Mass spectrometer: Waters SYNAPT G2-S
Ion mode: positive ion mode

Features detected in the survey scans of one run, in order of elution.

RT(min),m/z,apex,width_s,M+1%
5.15,357.0662,1.4e3,42,-
5.15,328.2102,1.3e3,67,-
5.15,406.2941,1.2e3,21,-
5.15,247.0937,1.1e3,21,-
5.15,203.1031,1.1e3,17,-
5.15,325.2126,1.1e3,67,-
5.15,207.0320,1.0e3,74,-
5.15,294.2061,1.0e3,54,-
5.15,363.2155,9.8e2,16,-
5.15,759.5602,9.4e2,66,-
5.15,277.1907,8.9e2,67,-
5.15,307.2012,8.7e2,59,-
5.15,280.1905,7.9e2,59,-
5.15,137.1076,7.9e2,38,-
5.22,314.1489,5.5e3,26,-
5.22,758.5652,5.1e3,29,40
5.22,208.0419,4.8e3,17,-
5.22,627.2904,4.3e3,24,-
5.22,353.2470,4.2e3,17,-
5.22,760.5805,2.9e3,34,38
5.22,786.5973,2.8e3,43,-
5.22,371.2551,2.8e3,22,-
5.22,308.1850,2.6e3,88,-
5.22,806.5662,2.4e3,34,56
5.22,297.2169,2.0e3,33,-
5.22,252.1701,2.0e3,29,-
5.22,687.3102,1.6e3,29,-
5.22,276.1570,1.6e3,29,-
5.22,152.1069,1.5e3,34,-
5.22,503.1055,1.4e3,232,-
5.22,784.5774,1.3e3,29,-
5.22,131.0858,1.1e3,26,-
5.22,837.2327,1.1e3,84,-
5.22,204.1129,1.0e3,50,-
5.22,305.1843,9.4e2,62,-
5.22,788.6058,7.9e2,29,-
5.22,652.4059,7.8e2,50,-
5.22,283.0482,7.5e2,54,-
5.22,414.2820,7.3e2,55,-
5.22,564.3559,7.3e2,71,-
